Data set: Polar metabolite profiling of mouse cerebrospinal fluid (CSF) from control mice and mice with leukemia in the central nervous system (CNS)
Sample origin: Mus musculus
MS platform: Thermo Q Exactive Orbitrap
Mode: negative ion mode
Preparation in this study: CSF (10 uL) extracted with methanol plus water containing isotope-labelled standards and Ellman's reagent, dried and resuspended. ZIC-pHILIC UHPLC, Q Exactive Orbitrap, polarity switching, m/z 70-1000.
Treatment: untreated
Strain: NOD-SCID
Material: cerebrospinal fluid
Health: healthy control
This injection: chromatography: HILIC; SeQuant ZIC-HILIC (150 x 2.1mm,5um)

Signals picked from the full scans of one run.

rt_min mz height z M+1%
11.32 309.047 3.7e6 - -
11.32 278.052 5.2e5 - -
11.32 423.253 5.2e5 - -
11.32 177.041 4.6e5 - -
11.32 138.038 4.6e5 - -
11.35 335.073 2.4e6 - -
11.35 215.020 5.1e5 - -
11.35 125.995 5.0e5 - -
11.35 291.084 5.0e5 - -
11.35 543.096 4.9e5 - -
11.37 249.025 4.0e6 1 8
11.37 261.949 3.0e6 - -
11.37 267.036 2.0e6 1 4
11.37 105.022 1.2e6 - -
11.37 130.051 7.6e5 - -
11.37 197.996 6.6e5 - -
11.37 185.009 6.6e5 - -
11.37 363.058 5.8e5 - -
11.37 201.052 5.0e5 - -
11.40 118.999 5.3e6 - -
11.40 317.016 2.2e6 - -
11.40 465.034 1.5e6 1 21
11.40 332.063 8.2e5 - -
11.40 310.989 6.9e5 - -
11.40 303.084 6.1e5 - -
11.40 172.062 4.8e5 - -
11.40 310.050 4.6e5 - -
11.40 338.967 4.6e5 - -
11.40 117.037 4.5e5 - -
11.42 483.044 5.8e5 - -
11.43 337.048 5.8e5 - -
11.45 422.039 2.4e6 - -
11.45 221.030 1.8e6 - -
11.45 184.986 1.4e6 - -
11.45 375.058 1.1e6 - -
11.45 366.068 8.4e5 - -
11.45 239.004 7.6e5 - -
11.45 205.036 6.4e5 - -
11.45 352.042 6.0e5 - -
11.45 259.023 5.2e5 - -
11.45 299.041 4.9e5 - -
11.45 352.974 4.6e5 - -
11.47 341.073 3.9e6 1 15
11.48 245.030 1.0e6 - -
11.48 197.977 7.9e5 - -
11.48 357.047 7.6e5 - -
11.48 161.026 7.1e5 - -
11.48 261.966 5.4e5 - -
11.48 557.082 5.3e5 - -
11.48 163.052 4.7e5 - -
11.48 154.051 4.6e5 - -
11.51 394.032 7.2e5 - -
11.51 219.176 5.0e5 - -
11.51 262.057 4.7e5 - -
11.53 233.011 7.1e5 - -
11.53 360.058 7.0e5 1 20
11.53 118.994 6.3e5 - -
11.56 304.996 2.3e6 1 13
11.56 291.017 2.0e6 1 12
11.56 134.046 1.6e6 - -
11.56 368.977 1.4e6 - -
11.56 134.988 7.7e5 - -
11.56 135.038 6.7e5 - -
11.56 119.002 6.6e5 - -
11.56 197.996 6.1e5 - -
11.56 160.062 5.9e5 - -
11.58 245.994 4.9e6 - -
11.58 91.040 4.5e6 - -
11.58 206.031 2.6e6 - -
11.58 72.993 2.3e6 - -
11.58 135.036 1.9e6 - -
11.58 204.052 1.8e6 - -
11.58 201.004 1.3e6 - -
11.58 421.043 1.0e6 - -
11.58 203.001 6.0e5 - -
11.58 214.017 5.9e5 - -
11.58 219.032 5.4e5 - -
11.61 149.009 5.0e6 - -
11.61 135.025 1.8e6 - -
11.61 277.001 1.1e6 - -
11.61 334.022 1.0e6 - -
11.61 280.961 9.2e5 - -
11.61 118.994 7.5e5 - -
11.61 154.995 4.8e5 - -
11.64 234.062 5.0e6 1 10
11.64 263.022 4.0e6 - -
11.64 219.015 2.8e6 - -
11.64 262.025 8.6e5 - -
11.64 316.012 7.8e5 - -
11.64 319.012 7.6e5 - -
11.64 403.033 7.4e5 - -
11.64 304.000 7.0e5 - -
11.64 163.061 6.0e5 - -
11.64 364.021 5.8e5 - -
11.64 290.021 5.7e5 - -
11.64 359.074 4.9e5 - -
11.66 404.029 2.9e6 1 16
11.66 365.017 2.4e6 - -
11.66 135.025 1.5e6 - -
11.66 153.990 6.5e5 - -
11.66 201.041 6.0e5 - -
11.69 127.004 4.3e6 - -
11.69 127.999 1.6e6 - -
11.69 339.057 6.9e5 - -
11.69 602.988 6.7e5 - -
11.69 264.073 5.7e5 - -
11.69 295.031 5.1e5 - -
11.71 292.068 6.8e5 - -
11.72 143.035 1.1e6 - -
11.72 323.063 4.6e5 - -
11.74 303.036 4.8e6 1 11
11.74 313.004 4.3e6 1 7
11.74 395.028 3.0e6 - -
11.74 273.025 2.4e6 1 9
11.74 336.026 2.3e6 - -
11.74 305.052 2.0e6 1 13
11.74 168.981 1.2e6 - -
11.74 343.031 1.1e6 - -
11.74 440.999 9.9e5 1 5
11.74 297.026 8.0e5 - -
11.74 197.996 7.3e5 - -
11.74 265.057 7.2e5 - -
11.74 405.048 6.9e5 - -
11.74 235.046 6.8e5 - -
11.74 122.025 6.5e5 - -
11.74 300.037 6.5e5 - -
11.74 349.078 5.7e5 - -
11.74 290.052 5.3e5 - -
11.74 301.057 4.9e5 - -
11.74 257.031 4.9e5 - -
11.74 495.044 4.6e5 - -
11.76 353.054 1.1e6 1 5
11.76 439.035 7.1e5 - -
11.76 295.885 5.4e5 - -
11.77 362.994 2.2e6 1 18
11.77 257.982 2.0e6 - -
11.77 179.020 1.9e6 - -
11.77 275.013 1.8e6 1 11
11.77 135.056 1.6e6 - -
11.77 417.053 1.2e6 1 14
11.77 426.938 1.2e6 1 24
11.77 409.100 1.2e6 1 14
11.77 279.053 1.1e6 - -
11.77 379.089 9.7e5 - -
11.77 380.053 8.9e5 - -
11.77 140.981 8.3e5 - -
11.77 259.984 6.4e5 - -
11.77 237.025 5.6e5 - -
11.77 309.064 5.5e5 - -
11.77 100.986 5.3e5 - -
11.77 151.994 4.8e5 - -
11.77 160.025 4.6e5 - -
11.77 350.976 4.5e5 - -
11.80 100.988 3.3e6 - -
11.80 381.049 3.2e6 1 12
11.80 397.044 3.0e6 1 14
11.80 406.044 2.4e6 1 15
11.80 267.036 2.4e6 1 9
11.80 443.014 1.8e6 1 19
11.80 441.051 1.6e6 1 20
11.80 409.044 1.6e6 1 13
11.80 497.060 1.2e6 1 16
11.80 337.041 1.2e6 1 13
11.80 403.053 1.1e6 1 28
11.80 367.033 1.0e6 - -
11.80 312.008 9.8e5 - -
11.80 481.065 9.0e5 1 17
11.80 362.085 8.9e5 1 5
11.80 383.064 7.9e5 - -
11.80 374.998 6.9e5 - -
11.80 423.058 5.9e5 - -
11.80 485.060 5.1e5 - -
11.82 396.047 6.3e5 - -
11.82 187.025 4.2e6 1 10
11.82 377.014 2.2e6 1 10
11.82 424.055 1.5e6 - -
11.82 209.040 6.5e5 - -
11.82 191.037 5.9e5 - -
11.82 233.030 5.4e5 - -
11.82 155.035 5.3e5 - -
11.82 453.089 5.2e5 - -
11.82 419.069 4.7e5 - -
11.85 336.058 2.6e6 1 14
11.85 166.975 2.4e6 - -
11.85 263.041 1.8e6 - -
11.85 188.020 1.1e6 - -
11.85 78.959 5.2e5 - -
11.85 173.026 4.5e5 - -
11.85 165.031 4.4e5 - -
11.87 416.945 6.0e5 - -
11.88 263.022 3.9e6 1 8
11.88 304.000 2.4e6 - -
11.88 410.991 7.7e5 - -
11.88 323.007 5.8e5 - -
11.88 186.965 5.4e5 - -
11.90 418.960 1.9e6 1 15
11.90 322.972 4.3e6 1 12
11.90 128.968 2.5e6 - -
11.90 245.011 2.1e6 - -
11.90 340.983 1.7e6 - -
11.90 222.944 1.5e6 - -
11.90 200.953 1.2e6 - -
11.90 262.025 1.1e6 - -
11.90 158.010 9.3e5 - -
11.90 197.995 6.9e5 - -
11.90 363.069 6.3e5 - -
11.90 88.966 6.2e5 - -
11.90 114.984 4.9e5 - -
11.93 204.980 3.5e6 - -
11.93 132.995 3.3e6 - -
11.93 233.011 3.3e6 - -
11.93 290.948 2.2e6 1 20
11.93 364.053 1.9e6 - -
11.93 226.932 1.4e6 - -
11.93 235.027 1.3e6 - -
11.93 205.036 1.1e6 - -
11.93 338.967 9.9e5 - -
11.93 110.970 9.3e5 - -
11.93 89.011 9.2e5 - -
11.93 296.026 9.1e5 - -
11.93 203.984 8.2e5 - -
11.93 131.999 7.8e5 - -
11.93 361.023 7.7e5 - -
11.93 135.025 5.8e5 - -
11.93 178.983 5.7e5 - -
11.93 321.009 5.6e5 - -
11.96 299.917 3.1e6 1 23
11.96 221.939 2.7e6 - -
11.96 278.016 2.3e6 1 13
11.96 300.914 2.2e6 - -
11.96 88.992 1.8e6 - -
11.96 269.015 1.4e6 1 14
11.96 154.947 9.9e5 - -
11.96 200.965 8.5e5 - -
11.96 232.015 7.4e5 - -
11.96 144.946 6.8e5 - -
11.96 161.026 6.8e5 - -
11.96 276.005 5.5e5 - -
11.96 288.037 5.3e5 1 32
11.96 203.001 4.6e5 - -
11.98 376.895 1.4e6 1 24
11.98 242.031 1.2e6 - -
11.98 335.063 3.0e6 - -
11.98 90.992 2.6e6 - -
11.98 277.001 2.3e6 1 10
11.98 210.973 1.5e6 - -
11.98 261.006 1.3e6 1 12
11.98 304.012 1.0e6 - -
11.98 149.955 6.6e5 - -
11.98 288.950 6.5e5 - -
11.98 202.942 5.4e5 - -
12.00 286.002 6.6e5 - -
12.01 88.991 2.1e6 - -
12.01 301.021 1.0e6 - -
12.01 285.025 8.7e5 - -
12.01 246.062 6.4e5 - -
12.01 403.033 6.2e5 - -
12.01 251.005 5.4e5 - -
12.01 154.003 5.3e5 - -
12.01 617.155 4.9e5 - -
12.01 363.057 4.9e5 - -
12.04 289.001 9.1e5 - -
12.04 362.042 8.9e5 - -
12.04 185.009 5.8e5 - -
12.04 153.990 5.4e5 - -
12.06 204.999 2.7e6 - -
12.06 219.015 1.0e6 - -
12.06 137.035 6.0e5 - -
12.06 213.004 5.7e5 - -
12.06 272.919 4.5e5 - -
12.09 276.036 4.9e6 - -
12.09 363.038 2.8e6 1 18
12.09 98.967 2.3e6 - -
12.09 306.998 9.7e5 - -
12.09 270.992 8.5e5 1 4
12.09 243.051 6.7e5 - -
12.09 237.014 6.5e5 - -
12.09 153.990 5.5e5 - -
12.09 135.024 5.1e5 - -
12.09 231.051 4.5e5 - -
12.09 422.027 4.5e5 - -
12.11 304.983 3.1e6 1 11
12.12 197.995 7.1e5 - -
12.12 203.020 7.0e5 - -
12.15 98.956 2.8e6 - -
12.15 236.013 2.5e6 - -
12.15 170.010 1.2e6 - -
12.15 379.033 1.1e6 1 21
12.15 118.942 1.1e6 - -
12.15 197.977 8.5e5 - -
12.15 285.988 8.3e5 - -
12.15 254.982 8.0e5 - -
12.15 277.040 7.0e5 - -
12.15 408.048 6.7e5 - -
12.15 176.917 5.6e5 - -
12.15 314.865 4.7e5 1 8
12.17 196.924 2.0e6 - -
12.17 391.033 1.8e6 1 12
12.17 216.910 1.7e6 - -
12.17 492.933 7.7e5 1 22
12.17 174.041 7.0e5 - -
12.17 131.035 5.3e5 - -
12.20 407.028 3.3e6 1 15
12.20 294.994 1.6e6 - -
12.20 191.013 8.3e5 - -
12.20 231.000 7.8e5 - -
12.22 409.044 1.9e6 1 21
12.23 120.067 5.1e6 - -
12.23 142.015 4.9e6 1 5
12.23 85.030 3.5e6 - -
12.23 212.989 1.8e6 - -
12.23 288.987 1.4e6 - -
12.23 406.032 8.0e5 - -
12.23 388.034 7.8e5 - -
12.23 153.991 7.2e5 - -
12.23 482.962 6.9e5 1 6
12.23 154.003 6.0e5 - -
12.23 293.997 5.1e5 - -
12.25 221.030 2.8e6 1 12
12.25 271.010 9.1e5 1 14
12.25 191.028 7.5e5 - -
12.25 320.063 5.2e5 - -
12.28 422.039 1.1e6 1 17
12.28 449.058 9.9e5 1 19
12.28 380.084 8.7e5 - -
12.28 154.003 7.6e5 - -
12.28 124.017 6.9e5 - -
12.28 193.036 5.3e5 - -
12.28 438.034 4.6e5 1 39
12.28 440.050 4.5e5 - -
12.28 154.994 4.4e5 - -
12.31 318.047 1.0e6 - -
12.31 156.996 4.5e5 - -
12.33 231.015 3.1e6 1 9
12.33 367.053 5.8e5 - -
12.33 235.046 4.6e5 - -
12.35 306.986 2.3e6 1 12
12.35 362.994 1.2e6 1 18
12.35 257.982 6.0e5 - -
12.36 175.025 2.2e6 - -
12.36 197.996 8.9e5 - -
12.36 366.069 7.3e5 1 6
12.36 157.014 6.7e5 - -
12.36 404.029 6.0e5 - -
12.39 244.047 1.5e6 - -
12.39 335.027 6.5e5 - -
12.39 388.967 5.4e5 - -
12.41 319.031 4.4e6 1 12
12.41 249.025 2.1e6 - -
12.41 101.024 3.5e6 - -
12.41 215.020 2.3e6 - -
12.41 313.005 2.0e6 - -
12.41 310.989 1.9e6 - -
12.41 197.978 8.6e5 - -
12.41 315.036 6.0e5 - -
12.41 497.058 4.7e5 - -
12.41 90.971 4.7e5 - -
12.41 431.048 4.4e5 - -
12.41 327.037 4.4e5 - -
12.44 362.074 3.2e6 1 15
12.44 205.036 2.5e6 - -
12.44 270.011 7.1e5 - -
12.44 393.068 5.6e5 - -
12.47 338.045 9.2e5 - -
12.47 313.020 5.6e5 - -
12.47 423.079 5.1e5 - -
12.49 237.025 8.9e5 - -
12.49 153.991 8.1e5 - -
12.49 321.047 5.9e5 - -
12.52 390.069 1.5e6 1 14
12.52 453.090 9.1e5 1 20
12.52 197.009 7.2e5 - -
12.52 239.020 6.3e5 - -
12.52 312.008 4.9e5 - -
12.52 352.042 4.8e5 - -
12.55 432.127 1.7e6 1 15
12.55 203.020 9.1e5 - -
12.55 95.980 8.0e5 - -
12.55 421.064 7.7e5 - -
12.55 333.047 7.0e5 - -
12.55 382.063 5.1e5 - -
12.55 372.972 4.7e5 - -
12.55 277.020 4.7e5 - -
12.57 335.063 3.0e6 1 14
12.57 273.062 5.8e5 - -
12.60 199.991 1.1e6 - -
12.60 197.996 9.1e5 - -
12.60 153.991 8.2e5 - -
12.60 151.994 6.2e5 - -
12.60 177.004 5.5e5 - -
12.63 375.058 6.8e5 1 6
12.63 137.036 5.8e5 - -
12.63 96.978 5.3e5 - -
12.66 96.970 5.3e6 - -
12.66 125.007 1.1e6 - -
12.66 197.978 1.1e6 - -
12.66 154.996 8.1e5 - -
12.66 122.991 6.3e5 - -
12.66 278.052 4.6e5 - -
12.67 410.095 5.0e5 - -
